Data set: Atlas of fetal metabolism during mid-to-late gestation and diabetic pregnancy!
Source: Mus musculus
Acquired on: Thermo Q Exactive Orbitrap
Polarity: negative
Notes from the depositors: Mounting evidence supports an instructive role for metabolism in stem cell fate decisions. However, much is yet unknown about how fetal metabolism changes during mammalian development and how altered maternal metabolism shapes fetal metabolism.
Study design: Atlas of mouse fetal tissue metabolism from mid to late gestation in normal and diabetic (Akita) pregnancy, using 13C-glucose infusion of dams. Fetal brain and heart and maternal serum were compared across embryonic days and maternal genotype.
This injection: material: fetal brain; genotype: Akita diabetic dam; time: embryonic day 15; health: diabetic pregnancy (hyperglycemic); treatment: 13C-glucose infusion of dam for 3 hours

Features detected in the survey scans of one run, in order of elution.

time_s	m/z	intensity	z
440	131.0332	1.5e5	-
440	114.0262	1.5e5	-
440	130.0999	1.5e5	-
440	88.0163	1.4e5	-
440	175.0573	1.4e5	-
440	278.0326	1.4e5	-
440	120.0365	1.2e5	-
440	321.1039	1.1e5	-
440	309.1198	9.7e4	-
440	382.0610	9.5e4	-
440	315.1404	9.1e4	-
440	353.0943	8.5e4	-
440	767.2418	7.8e4	-
440	123.9811	7.4e4	-
440	557.1401	7.0e4	-
440	113.0533	6.8e4	-
440	184.0710	6.7e4	-
440	638.1686	6.3e4	-
443	175.0355	2.6e5	-
443	277.0575	2.2e5	-
443	152.0424	2.0e5	-
443	562.1755	2.0e5	-
443	125.0162	2.0e5	-
443	392.1993	1.9e5	-
443	337.0877	1.5e5	-
443	471.0681	1.5e5	-
443	238.0190	1.4e5	-
443	304.0772	1.3e5	-
443	270.0640	1.2e5	-
443	283.1123	1.0e5	-
443	322.0876	9.9e4	-
443	407.1986	9.8e4	-
443	83.0122	9.7e4	-
443	350.9845	9.0e4	-
443	182.9697	8.2e4	-
443	136.0500	6.5e4	-
443	89.0358	6.3e4	-
443	367.0852	4.8e4	-
446	276.1300	2.5e5	-
446	228.0797	2.5e5	-
446	175.0109	2.2e5	-
446	181.0614	1.9e5	-
446	130.0557	1.8e5	-
446	123.0468	1.6e5	-
446	130.0757	1.4e5	-
446	88.0173	1.4e5	-
446	150.0770	1.2e5	-
446	331.1437	1.1e5	-
446	73.5677	1.0e5	-
446	341.1484	9.8e4	-
446	236.0035	9.4e4	-
446	319.0769	8.9e4	-
446	96.9757	8.4e4	-
446	808.1677	8.0e4	-
446	292.0574	7.5e4	-
446	311.0608	6.8e4	-
446	95.0122	6.0e4	-
446	72.0156	5.8e4	-
449	145.0801	2.5e5	-
449	375.0357	2.3e5	-
449	105.0361	2.1e5	-
449	113.0339	2.1e5	-
449	145.0539	2.0e5	-
449	146.0575	2.0e5	-
449	143.0332	1.9e5	-
449	325.1237	1.8e5	-
449	145.1064	1.8e5	-
449	376.0994	1.7e5	1
449	167.0641	1.5e5	-
449	74.0223	1.5e5	-
449	91.0295	1.4e5	-
449	365.1337	1.4e5	-
449	129.0564	1.4e5	-
449	121.0390	1.3e5	-
449	102.0261	1.3e5	-
449	128.0528	1.2e5	-
449	327.1305	9.4e4	-
449	351.1301	8.7e4	-
449	326.1273	8.5e4	-
449	667.1158	8.2e4	-
449	382.1200	7.7e4	-
449	130.0129	7.5e4	-
449	351.2304	7.3e4	-
449	322.0197	6.3e4	-
449	103.0295	6.3e4	-
449	85.9988	6.3e4	-
449	241.0105	4.9e4	-
449	73.0189	3.8e4	-
452	145.0399	2.0e5	-
452	236.0761	1.2e5	-
452	167.0419	9.5e4	-
452	125.0339	7.5e4	-
452	130.0857	6.6e4	-
455	411.0727	2.3e5	-
455	378.0707	1.9e5	-
455	471.1025	1.8e5	-
455	220.0721	1.7e5	-
455	188.1023	1.5e5	-
455	253.0009	1.3e5	-
455	254.6966	1.1e5	-
